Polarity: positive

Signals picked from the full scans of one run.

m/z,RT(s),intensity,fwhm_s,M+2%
411.770,636,4.4e4,2,-
724.519,636,3.9e4,2,-
750.535,636,3.9e4,2,-
772.609,636,3.8e4,1,92
464.747,636,3.6e4,2,-
319.193,636,3.5e4,2,-
770.607,636,3.4e4,3,-
424.776,636,3.0e4,2,-
247.891,636,2.9e4,3,-
830.560,636,2.8e4,2,-
321.210,636,2.8e4,2,-
410.759,636,2.5e4,1,-
386.762,636,2.4e4,2,-
718.574,636,2.4e4,2,-
362.237,636,2.1e4,2,-
426.318,636,2.1e4,2,-
477.756,636,2.0e4,2,-
364.260,636,1.7e4,2,-
404.786,636,1.7e4,2,-
425.784,636,1.6e4,2,-
395.757,636,1.6e4,2,-
405.790,636,1.4e4,1,-
381.743,636,1.4e4,2,-
717.587,636,1.3e4,2,-
702.551,636,1.3e4,3,-
548.407,636,1.2e4,2,-
700.522,636,1.2e4,2,-
331.842,636,1.1e4,2,-
383.789,636,1.1e4,2,-
336.218,636,1.1e4,2,-
402.767,636,9.4e3,2,-
806.082,636,9.2e3,1,-
736.588,636,8.9e3,2,-
831.693,636,8.7e3,1,-
423.770,636,8.5e3,2,-
394.750,636,8.5e3,2,-
361.274,636,8.4e3,2,-
416.787,636,8.3e3,2,-
701.539,636,8.0e3,2,-
473.736,636,7.9e3,2,-
529.730,636,7.6e3,2,-
599.500,636,7.5e3,3,-
360.853,636,7.5e3,2,-
721.583,636,7.0e3,1,-
445.824,636,7.0e3,1,-
382.748,636,6.9e3,2,-
503.323,636,6.2e3,1,-
385.275,636,6.2e3,2,-
346.255,636,6.1e3,2,-
417.794,636,5.7e3,2,-
773.500,636,5.5e3,2,-
625.514,636,5.5e3,3,-
370.749,636,5.4e3,2,-
925.497,636,5.3e3,3,-
369.742,636,5.1e3,2,-
803.516,636,4.8e3,3,-
271.916,637,6.1e4,2,-
230.889,637,5.8e4,2,-
98.961,637,5.4e4,3,-
165.989,637,3.2e4,2,-
100.956,637,2.2e4,3,-
603.532,637,2.0e4,3,-
407.755,637,2.0e4,2,-
577.518,637,1.6e4,3,-
605.549,637,1.5e4,3,-
380.266,637,1.4e4,2,-
143.982,637,1.4e4,2,-
347.817,637,1.3e4,8,-
299.887,637,1.2e4,3,-
575.499,637,1.1e4,3,-
472.733,637,1.0e4,2,-
463.259,637,9.7e3,3,-
601.518,637,9.3e3,3,-
240.965,637,9.2e3,2,-
476.308,637,9.1e3,3,-
408.772,637,7.9e3,3,-
294.833,637,7.1e3,2,-
391.278,637,6.8e3,2,-
343.786,637,6.7e3,2,-
471.720,637,6.4e3,1,-
173.929,637,6.4e3,10,-
435.321,637,6.1e3,2,-
486.751,637,5.1e3,3,-
627.537,637,2.4e4,3,24
124.957,637,1.6e4,5,-
167.985,637,1.0e4,3,-
408.262,637,8.8e3,2,-
335.167,637,8.4e3,2,-
265.900,637,7.7e3,3,-
96.961,637,5.3e4,6,-
163.989,637,2.7e4,2,-
303.884,637,7.9e3,7,-
90.508,638,2.8e4,5,-
91.505,638,1.1e4,5,-
943.401,638,1.0e4,1,-
108.961,638,5.7e3,6,-
184.985,638,5.0e3,8,-
369.350,638,2.8e4,5,-
241.884,638,2.8e4,3,-
174.954,638,2.6e4,3,-
225.911,638,2.5e4,3,-
111.983,638,1.7e4,17,-
133.927,638,1.3e4,3,-
126.970,638,1.1e4,6,-
99.512,638,9.9e3,6,-
176.952,638,7.7e3,1,-
213.889,638,5.2e3,2,-
124.087,638,6.0e4,5,-
172.957,638,5.1e4,3,-
131.929,638,2.9e4,3,-
184.002,638,1.7e4,10,-
115.963,638,1.5e4,7,-
125.083,638,1.1e4,7,-
163.098,638,1.0e4,8,-
197.918,638,9.9e3,2,-
186.955,638,9.4e3,7,-
165.112,638,9.0e3,5,-
231.904,638,7.3e3,3,-
127.966,638,7.2e3,4,-
370.358,638,6.9e3,3,-
149.081,638,6.6e3,6,-
237.866,638,6.5e3,2,-
254.912,638,6.4e3,2,-
117.959,638,5.3e3,7,-
223.990,638,5.2e3,6,-
209.939,638,5.0e3,3,-
201.974,638,5.0e3,3,-
100.512,638,4.8e3,2,-
142.976,639,4.3e4,9,-
118.065,639,1.3e4,11,-
258.887,639,1.3e4,30,-
68.994,639,1.2e4,15,-
278.891,639,1.1e4,6,-
156.985,639,7.5e3,5,-
261.891,639,6.6e3,5,-
101.950,639,5.0e3,8,-
81.521,639,3.1e4,8,-
98.512,639,8.4e3,21,-
89.507,639,4.3e4,18,-
149.956,639,6.4e3,8,-
169.977,640,2.9e4,25,-
247.894,640,1.9e4,4,-
61.008,640,1.1e4,8,-
276.895,640,8.3e3,10,-
123.040,640,1.6e4,14,-
275.888,640,1.5e4,9,-
82.014,640,7.9e3,14,-
392.815,641,1.2e4,8,-
244.946,641,4.8e3,12,-
219.899,641,2.8e4,10,-
156.041,641,7.6e3,11,-
112.956,642,2.4e4,13,-
167.013,642,2.3e4,17,-
260.925,642,2.2e4,11,-
231.910,642,5.6e3,3,-
272.933,642,8.1e3,9,-
237.907,642,6.6e3,7,-
297.875,643,8.4e3,10,-
272.936,643,7.5e3,5,-
176.971,643,7.5e3,19,-
208.943,643,2.8e4,16,-
148.977,643,5.9e3,16,-
236.939,644,9.8e3,20,-
185.113,644,5.3e3,28,-
171.992,645,1.5e4,19,-
302.926,647,6.5e3,21,-
218.974,650,1.2e4,14,-
279.092,650,6.8e3,22,-
261.898,650,5.0e3,9,-
248.900,652,5.4e3,29,-
276.895,654,9.0e3,22,-
154.990,654,6.7e4,31,-
155.991,654,5.0e3,7,-
126.956,655,7.5e3,37,-
234.946,655,7.5e3,7,-
318.898,655,8.2e3,24,-
334.870,656,6.3e3,22,-
287.888,657,1.9e4,24,-
111.970,658,1.1e4,26,-
114.966,658,1.1e4,40,-
259.895,658,8.9e3,22,-
316.055,660,2.7e4,1,-
88.952,660,1.9e4,2,-
100.112,660,9.9e3,2,-
77.038,660,9.7e3,3,-
131.086,660,8.6e3,1,-
280.097,660,8.5e3,1,-
350.836,660,7.5e3,1,-
368.846,660,6.3e3,2,-
229.143,660,5.4e3,2,-
182.985,660,4.3e4,26,-
200.996,660,1.2e4,29,-
218.974,660,9.5e3,3,-
236.939,660,8.2e3,5,-
323.879,660,5.5e3,24,-
145.956,661,4.9e3,39,-
279.092,663,5.5e3,18,-
236.070,667,2.1e4,6,-
236.942,667,7.8e3,4,-
97.968,667,1.6e4,6,-
